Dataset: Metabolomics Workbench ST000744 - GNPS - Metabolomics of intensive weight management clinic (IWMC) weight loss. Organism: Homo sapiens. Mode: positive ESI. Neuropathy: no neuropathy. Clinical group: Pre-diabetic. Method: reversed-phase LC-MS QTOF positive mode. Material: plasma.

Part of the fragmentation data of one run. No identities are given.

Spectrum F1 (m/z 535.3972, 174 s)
# Abundant [>40%]
279.2391 499.4390 517.4083 517.4484 518.4460
# Less abundant [10-40%]
119.0860 133.0882 238.1866 319.2009 518.2739 518.3093 518.4105 518.4335 526.8895
# Low abundance [<10%]
59.0633 120.0898 177.1086 185.1105

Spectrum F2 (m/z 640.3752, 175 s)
# Abundant [>40%]
640.3788
# Less abundant [10-40%]
102.1281
# Low abundance [<10%]
101.1093 159.0856 204.1084 279.2285 362.3229 421.2689 463.3708 569.4989 605.5262 623.5292

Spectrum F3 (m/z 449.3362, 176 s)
# Abundant [>40%]
449.3410
# Less abundant [10-40%]
59.0623
# Low abundance [<10%]
159.1189 413.3169

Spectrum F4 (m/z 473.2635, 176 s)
# Abundant [>40%]
473.2593
# Less abundant [10-40%]
59.0625
# Low abundance [<10%]
88.1128 195.0666 301.1332 370.8614 391.1921 399.2168 413.2552 413.2724 420.3887 455.3097 471.7604

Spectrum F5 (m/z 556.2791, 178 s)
# Abundant [>40%]
539.2557
# Less abundant [10-40%]
159.0800 357.0676 371.1015 373.0983 556.2722
# Low abundance [<10%]
175.0146 223.0648 231.0758 266.9993 268.9942 283.0470 355.0714 356.0695 372.1032 483.1880 521.4225 539.1523

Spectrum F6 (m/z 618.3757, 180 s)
# Abundant [>40%]
618.3760
# Less abundant [10-40%]
88.1127
# Low abundance [<10%]
88.0779 119.0835 337.2324 338.2338 397.1985 411.1694 435.1705 531.2719 531.3021 545.2720 545.3006 583.4854

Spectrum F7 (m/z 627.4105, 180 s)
# Abundant [>40%]
219.1726 627.4166
# Low abundance [<10%]
203.1441 433.3805 434.3712 610.4089

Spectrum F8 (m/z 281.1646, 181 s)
# Abundant [>40%]
149.0230 150.0256 151.0278
# Less abundant [10-40%]
207.0892 281.1645
# Low abundance [<10%]
121.0279 122.0299 123.0352 205.0848 206.0916 263.2335

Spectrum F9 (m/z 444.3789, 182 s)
# Abundant [>40%]
444.3787
# Less abundant [10-40%]
59.0626 409.3642
# Low abundance [<10%]
157.1277 283.2803 363.3653 381.3626 381.3845 391.3500 395.3106 408.3762 408.4048 409.3267 426.3886 426.4050 427.2430 427.3584 427.3740

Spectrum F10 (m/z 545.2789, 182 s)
# Abundant [>40%]
435.1687 545.2832
# Less abundant [10-40%]
183.0415 229.0035 379.1121
# Low abundance [<10%]
165.0289

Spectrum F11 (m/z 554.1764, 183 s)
# Abundant [>40%]
355.0679 371.1017
# Less abundant [10-40%]
207.0322 223.0621 267.0018 281.0494 537.1467 554.1804
# Low abundance [<10%]
119.0931 341.0203 419.1668 420.2011 519.1320 519.4125 536.4147 537.1701 537.3584 537.4092

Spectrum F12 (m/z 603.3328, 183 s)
# Abundant [>40%]
603.3334
# Less abundant [10-40%]
323.2751
# Low abundance [<10%]
59.0673 321.2523 322.2688 323.3015 369.3545 435.1654 435.1747 483.2046 543.3344 543.3635 543.3898 567.3965 585.4675 585.4868

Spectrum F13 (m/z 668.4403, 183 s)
# Abundant [>40%]
668.4359
# Low abundance [<10%]
58.8884 59.0636 606.3322 608.3235 619.4942 666.4425

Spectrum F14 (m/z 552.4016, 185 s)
# Abundant [>40%]
535.3411 552.3963
# Less abundant [10-40%]
119.0856 184.0734
# Low abundance [<10%]
401.2726 415.2482 476.2289 494.2421 498.4439 517.4291 517.4545 534.4544

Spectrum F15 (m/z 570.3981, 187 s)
# Abundant [>40%]
377.3422
# Less abundant [10-40%]
499.4465 517.3476 517.4629 535.4630 553.4714 553.4922
# Low abundance [<10%]
119.0844 401.3430 419.3611 442.3379 517.3720 553.3563 553.3929

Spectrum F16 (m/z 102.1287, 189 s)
# Abundant [>40%]
60.0468 102.1278
# Less abundant [10-40%]
60.0823

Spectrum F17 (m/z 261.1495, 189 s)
# Abundant [>40%]
98.9753
# Less abundant [10-40%]
54.9890 99.9722 99.9794 139.9988 141.0047 158.9986 159.0289 160.0325 200.0656 201.0581 226.1826 243.1086

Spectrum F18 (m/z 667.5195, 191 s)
# Abundant [>40%]
667.5181
# Less abundant [10-40%]
309.2093 323.2237 607.4979
# Low abundance [<10%]
327.2259 383.2504 415.2775 649.5160

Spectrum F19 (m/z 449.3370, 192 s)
# Abundant [>40%]
59.0623 367.2820 449.3373
# Less abundant [10-40%]
389.2591
# Low abundance [<10%]
104.9906 307.2485 315.2224 315.2399 432.3445

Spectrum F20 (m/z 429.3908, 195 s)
# Abundant [>40%]
411.3860 429.3852
# Less abundant [10-40%]
59.0648 263.2345 281.2505 283.2650 309.2447 328.2311 373.2030 394.3603 394.3897 411.3282
# Low abundance [<10%]
144.9823 147.1255 165.0845 207.1683 309.2642 376.3795

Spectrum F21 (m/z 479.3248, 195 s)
# Abundant [>40%]
479.3286
# Less abundant [10-40%]
59.0629 88.1135
# Low abundance [<10%]
89.1163 309.2106 323.2250 383.2368 401.3604 419.2167 433.3521 438.2535 438.3466 443.2542 443.3432 443.3790 444.2781 461.3831 461.4071

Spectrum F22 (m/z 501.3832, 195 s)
# Abundant [>40%]
501.3834
# Less abundant [10-40%]
323.2247 381.1880 441.2262
# Low abundance [<10%]
59.0623 111.0925 309.2123 381.2669 383.2556 405.2071 441.1494 441.1884 441.2710 441.3010 441.3451 443.2575 443.3162 499.7789

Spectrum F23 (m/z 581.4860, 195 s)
# Abundant [>40%]
581.4927
# Less abundant [10-40%]
301.1413 302.1458 303.1488 545.4905 563.5063
# Low abundance [<10%]
59.0621 220.1729 302.1766 431.4048 452.2718 471.1705 545.5213 546.4559 546.5074 563.4579 563.4803 563.5331

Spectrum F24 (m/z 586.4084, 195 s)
# Abundant [>40%]
569.3777 586.4103
# Less abundant [10-40%]
119.0866 302.3055
# Low abundance [<10%]
135.0777 273.2531 279.2387 281.1359 289.2451 289.2637 297.2445 301.1433 302.1375 439.3341 528.3386 533.4873 569.4719

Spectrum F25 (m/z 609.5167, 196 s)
# Abundant [>40%]
574.4951 609.5135
# Less abundant [10-40%]
591.4904 592.5004
# Low abundance [<10%]
59.0643 279.1645 301.1389 302.1496 314.1475 324.2278 330.2485 433.3579 489.3190 549.2151 549.2338 573.4614 591.4423 592.4767

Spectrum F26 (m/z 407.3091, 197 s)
# Abundant [>40%]
407.3152
# Low abundance [<10%]
87.0556 129.1049 149.0198 301.1334 301.1541 389.3326 391.2845

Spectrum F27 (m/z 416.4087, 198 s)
# Abundant [>40%]
381.3755
# Less abundant [10-40%]
281.2497 283.2631 311.2905 345.3562 363.3644 381.3404 399.3423 399.3644
# Low abundance [<10%]
109.0987 119.0934 149.1354 177.1623 227.1945 233.2269 247.2458 299.2529 375.2534

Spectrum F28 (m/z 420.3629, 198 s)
# Abundant [>40%]
420.3676
# Less abundant [10-40%]
171.1329 338.1960 343.0460 379.2183 385.2224 385.3436
# Low abundance [<10%]
89.0628 133.9891 177.1092 177.1271 215.1317 238.1511 325.0287 367.2987 379.2372 385.3181 403.3229

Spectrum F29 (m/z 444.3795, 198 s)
# Abundant [>40%]
444.3839
# Less abundant [10-40%]
59.0633 324.2338 409.3621 427.3880
# Low abundance [<10%]
97.1033 185.1190 267.2704 302.1483 310.2191 323.2278 363.3665 381.3800 384.2585 391.3459 395.3474 403.2245 427.3554

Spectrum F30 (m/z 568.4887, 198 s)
# Abundant [>40%]
533.4591 551.4639 568.4934
# Less abundant [10-40%]
279.2270 417.3778 487.4516 497.4292 515.4505
# Low abundance [<10%]
119.0825 177.1327 181.1261 261.2196 265.2092 277.2076 279.2415 423.2266 515.4193 550.4326

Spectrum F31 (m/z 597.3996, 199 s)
# Abundant [>40%]
219.1741 597.4049
# Less abundant [10-40%]
562.4937 580.3676 580.5031
# Low abundance [<10%]
203.1416 281.2460 319.2233 544.4698 579.4990 579.5184

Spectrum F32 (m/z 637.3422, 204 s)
# Abundant [>40%]
637.3340
# Less abundant [10-40%]
581.2784
# Low abundance [<10%]
165.0318 241.0651 297.1257 337.0214 353.1876 393.0858 525.2044 525.2278 628.9601

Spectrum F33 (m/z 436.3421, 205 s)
# Abundant [>40%]
436.3387
# Less abundant [10-40%]
149.0200 377.1295 391.2718 418.3833 419.3229 419.3679
# Low abundance [<10%]
71.0884 113.1328 217.0535 261.0451 275.1710 301.1432 377.1944 391.2987 395.0949 395.1145 401.3377

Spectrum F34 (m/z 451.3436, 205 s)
# Abundant [>40%]
59.0620
# Less abundant [10-40%]
60.0641 350.2383 398.3404 410.2739 433.2946 433.3886 433.4150 434.3563 434.3755
# Low abundance [<10%]
88.1111 149.0251 173.0772 416.3577

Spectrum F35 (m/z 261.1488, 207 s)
# Abundant [>40%]
98.9747
# Less abundant [10-40%]
99.9786 124.1177 139.9995 141.0056 159.0045 159.0363 159.9942 200.9781 201.0701 208.1726
# Low abundance [<10%]
54.9866 141.0155 158.9888 160.0317 181.1533 184.1116 201.0551

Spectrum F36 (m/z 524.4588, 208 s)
# Abundant [>40%]
471.4224 507.4232 524.4561
# Less abundant [10-40%]
184.0705 453.4076 489.4225 506.3645
# Low abundance [<10%]
86.0952 104.1081 133.0706 133.0886 177.1084 205.1565 245.2303 283.1802 329.3201 357.2472 507.4710

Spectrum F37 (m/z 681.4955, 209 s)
# Abundant [>40%]
681.4980
# Less abundant [10-40%]
664.4700 672.9987
# Low abundance [<10%]
128.9551 133.0877 219.1819 403.3260 413.2779 552.3195 552.3378 621.3349 621.4370 621.4985 643.4429 645.4531 645.5086 664.4274 664.4421

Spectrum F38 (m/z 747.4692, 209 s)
# Abundant [>40%]
618.3199
# Less abundant [10-40%]
276.0991 506.1895 562.2582 674.3678 674.3958 730.4483 747.4790
# Low abundance [<10%]
177.0887 178.0930 219.1749 400.1463 544.2452 600.3052 657.4346 687.3524 687.3893 730.2946

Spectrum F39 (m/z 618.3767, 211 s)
# Abundant [>40%]
618.3793
# Less abundant [10-40%]
88.1124
# Low abundance [<10%]
414.2708 441.3266 453.3421 469.3592 477.3512 506.1837 531.2946 541.4243 556.7934 557.9864 558.3207 559.1772 601.3861 601.5071 609.9139 616.4351

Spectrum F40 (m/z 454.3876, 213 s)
# Abundant [>40%]
413.2667
# Less abundant [10-40%]
401.3478 419.3516 437.3639
# Low abundance [<10%]
279.2311 301.1414 454.3937

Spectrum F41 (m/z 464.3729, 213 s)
# Abundant [>40%]
165.0909 429.3734 464.3791
# Less abundant [10-40%]
74.0985 447.1261
# Low abundance [<10%]
179.1031 205.1179 341.0182 429.0913 446.3688

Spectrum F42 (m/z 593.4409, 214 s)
# Abundant [>40%]
593.4409
# Less abundant [10-40%]
584.9271
# Low abundance [<10%]
89.0611 133.0847 177.1137 221.1366 265.1622 341.3450 385.3673 459.2823 522.4484 558.4600 576.3477 576.3928 576.4641 584.9531 585.4250 591.3603

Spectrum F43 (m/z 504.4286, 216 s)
# Abundant [>40%]
428.3642 446.3754 504.4278
# Low abundance [<10%]
59.0625 165.0907 469.3574

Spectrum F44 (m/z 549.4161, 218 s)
# Abundant [>40%]
549.4133
# Less abundant [10-40%]
489.2501 540.9003
# Low abundance [<10%]
89.0611 133.0835 177.1098 204.9810 221.1371 317.1023 341.3451 385.3612 406.2483 414.7655 429.4002 507.2816 514.4452 532.2894 532.4509

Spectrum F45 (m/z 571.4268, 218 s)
# Abundant [>40%]
571.4295
# Less abundant [10-40%]
413.2663 562.9153
# Low abundance [<10%]
89.0595 133.0873 177.1107 221.1370 265.1595 428.2570 436.7638 451.3562 490.4618 509.9012 518.4547 536.4899 547.3148 554.4802 563.4091

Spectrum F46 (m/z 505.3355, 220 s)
# Abundant [>40%]
496.8764
# Less abundant [10-40%]
59.0625 89.0608 133.0849 221.1363 362.2197 429.3745 447.3800 503.3095
# Low abundance [<10%]
115.0883 177.1150 265.2164 341.3381 397.2418 429.3598 488.3607 497.3679 503.7611

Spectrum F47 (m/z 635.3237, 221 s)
# Abundant [>40%]
635.3264
# Less abundant [10-40%]
523.2017 579.2635
# Low abundance [<10%]
163.1108 219.1758 223.0522 241.1950 271.2082 279.1181 335.1765 361.0996 411.0727 417.1613 467.1414

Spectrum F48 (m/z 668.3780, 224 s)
# Abundant [>40%]
651.3573
# Less abundant [10-40%]
668.3852
# Low abundance [<10%]
353.1854 595.2890 609.4107

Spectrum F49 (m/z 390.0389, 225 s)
# Abundant [>40%]
223.2031 355.1930 373.3199
# Less abundant [10-40%]
111.0483 129.0524 133.0662 149.0247 167.0267 263.2422 313.2935 329.9860 341.3113 355.2486 355.2708 355.2980 355.3229 373.2242 390.0408

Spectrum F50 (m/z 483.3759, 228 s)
# Abundant [>40%]
474.8601 483.3753
# Low abundance [<10%]
57.0713 89.0603 133.0846 177.1092 221.1388 340.2025 341.3405 348.7270 385.3654 459.2706 466.3439 466.3726 474.8951 475.3668

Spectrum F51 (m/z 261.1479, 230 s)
# Abundant [>40%]
98.9761
# Less abundant [10-40%]
99.9773 140.0040 141.0019 158.9944 159.0313 159.9975 160.0357 201.0291 261.1490
# Low abundance [<10%]
200.0542

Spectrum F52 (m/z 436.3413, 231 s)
# Abundant [>40%]
377.1314 436.3385
# Less abundant [10-40%]
149.0251 217.0523 391.2869 418.3805
# Low abundance [<10%]
88.1124 98.9739 228.9966 261.0381 261.0529 275.1548 279.1588 376.1458 418.3935

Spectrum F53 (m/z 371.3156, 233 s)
# Abundant [>40%]
129.0544 371.3123
# Less abundant [10-40%]
59.0625 101.0592 111.0431 147.0673 241.1786 259.1888 266.9982 354.3545
# Low abundance [<10%]
71.0866 83.0473 128.9524 268.9666 268.9782 355.0624 355.0810 356.2159

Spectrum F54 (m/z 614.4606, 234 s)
# Abundant [>40%]
614.4603
# Less abundant [10-40%]
177.0879 281.2464 597.5032
# Low abundance [<10%]
279.2338 299.2553 317.2726 327.1776 335.1216 336.1320 415.2307 471.3565 489.0680 543.4410 579.4927 579.5161 597.4391 597.4790

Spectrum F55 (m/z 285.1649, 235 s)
# Abundant [>40%]
285.1664
# Less abundant [10-40%]
116.9548 155.0306 181.0182 184.0963 227.0038 229.1011
# Low abundance [<10%]
59.0627 95.0837 117.0768 140.1102 142.0879 164.9957 173.0442 199.0319 202.9186 206.9921 225.0590

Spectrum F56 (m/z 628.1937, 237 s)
# Abundant [>40%]
355.0704 371.1019 628.1967
# Less abundant [10-40%]
223.0650 267.0012 281.0510 341.0194 429.0896 445.1182 611.2980
# Low abundance [<10%]
207.0314 241.0732 297.0885 414.2692 435.3726 593.1457 593.1678 611.1746

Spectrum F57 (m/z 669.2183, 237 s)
# Abundant [>40%]
219.1746 669.2225
# Less abundant [10-40%]
596.3529 596.3870
# Low abundance [<10%]
59.0625 279.0898 413.2565 590.9889 637.4052 652.4088

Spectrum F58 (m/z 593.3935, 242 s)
# Abundant [>40%]
593.3948
# Less abundant [10-40%]
576.4662
# Low abundance [<10%]
59.0621 161.0989 404.3593 413.2664 481.1660 533.1383 533.3696 540.4470 540.4716 557.4889 558.4516 558.4791 575.4165 575.5029 575.5452 576.4986

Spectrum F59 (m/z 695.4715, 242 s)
# Abundant [>40%]
580.5340
# Less abundant [10-40%]
219.1745 695.4798
# Low abundance [<10%]
635.3030 678.4625

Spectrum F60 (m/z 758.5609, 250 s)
# Abundant [>40%]
758.5705
# Less abundant [10-40%]
184.0736
# Low abundance [<10%]
59.0641 371.3227 698.3348 698.3898 699.3792

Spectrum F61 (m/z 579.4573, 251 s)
# Abundant [>40%]
301.1410 579.4581
# Less abundant [10-40%]
562.4917
# Low abundance [<10%]
543.4733 544.4792 561.4858

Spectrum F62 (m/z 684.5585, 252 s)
# Abundant [>40%]
684.5622
# Less abundant [10-40%]
667.5333
# Low abundance [<10%]
89.0611 119.0833 133.0874 177.1151 219.1731 385.3660 429.0806 533.2938 546.2548 602.3987 602.4390 623.5269 643.2856 643.3080 667.3578 667.4521

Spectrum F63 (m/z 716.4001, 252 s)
# Abundant [>40%]
699.3847 716.4015
# Less abundant [10-40%]
119.0867 563.2951 565.2921 565.3207 699.3516
# Low abundance [<10%]
171.0525 184.0707 279.2386 285.1637 285.1720 369.3668 391.2778 431.2383 479.1781 563.2697 573.4057

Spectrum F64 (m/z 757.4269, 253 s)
# Abundant [>40%]
757.4348
# Low abundance [<10%]
59.0640 184.0756 184.0938 219.1665 301.1505 366.1269 367.2419 413.2605 539.3101 653.3844 697.2795 697.3569 697.3967 697.4211 698.4913 713.2383

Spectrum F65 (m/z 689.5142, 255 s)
# Abundant [>40%]
689.5240
# Less abundant [10-40%]
184.0722
# Low abundance [<10%]
149.0199 150.0217 279.1577 281.1627 391.2789 392.2758 393.2909 394.2915 591.5097 627.4285 629.3215 629.3718 629.4117 629.4684 672.4744 672.5093

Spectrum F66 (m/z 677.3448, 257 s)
# Abundant [>40%]
677.3469
# Low abundance [<10%]
59.0630 101.1072 184.0711 413.2634 482.3316 543.3626 579.5383 617.1570 617.1830 617.3710 617.4031 617.4285 617.4509 619.2985 639.4318 641.4661 669.4931

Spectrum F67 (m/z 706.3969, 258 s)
# Abundant [>40%]
706.4056
# Less abundant [10-40%]
88.1120 648.5200
# Low abundance [<10%]
129.1039 184.0737 219.1699 301.1433 413.2641 427.2821 428.2874 647.4874 671.3843 671.4794 671.5398 688.4534 688.5385 689.4758 689.5055

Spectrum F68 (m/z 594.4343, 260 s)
# Abundant [>40%]
577.3899
# Less abundant [10-40%]
119.0856
# Low abundance [<10%]
443.3138 457.2936 541.4614 559.4742 577.4837

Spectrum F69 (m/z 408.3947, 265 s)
# Abundant [>40%]
149.0230 391.2834
# Less abundant [10-40%]
167.0338 279.1590
# Low abundance [<10%]
261.1482 408.3950

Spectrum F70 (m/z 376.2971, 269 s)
# Abundant [>40%]
341.3018 356.2422 376.3003
# Less abundant [10-40%]
222.0163 256.9709 267.2677 347.2375 359.3190
# Low abundance [<10%]
85.1066 162.9429 256.9619 316.0058 341.2368 359.2157 359.2353 359.3040 359.3434 359.3609

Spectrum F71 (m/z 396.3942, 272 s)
# Abundant [>40%]
59.0622 396.3961
# Less abundant [10-40%]
379.3638
# Low abundance [<10%]
118.1225 338.3503

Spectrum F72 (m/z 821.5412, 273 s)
# Abundant [>40%]
350.1712 786.4976 821.5413
# Less abundant [10-40%]
219.1743 568.3520
# Low abundance [<10%]
203.1404 384.1521 451.3749 568.3168 603.3135 730.4254 761.4884 804.4797 804.5064 804.5433

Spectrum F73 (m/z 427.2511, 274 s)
# Abundant [>40%]
427.2538
# Less abundant [10-40%]
164.9866 179.0011
# Low abundance [<10%]
88.1117 95.0815 105.0267 180.9807 247.0670 261.0764 329.1383 345.1519 409.3584 410.3792 410.4084

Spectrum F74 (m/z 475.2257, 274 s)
# Abundant [>40%]
419.1661 475.2261
# Less abundant [10-40%]
417.1592 418.1609
# Low abundance [<10%]
147.0195 148.0241 335.1768 361.0938 362.0963 363.1040
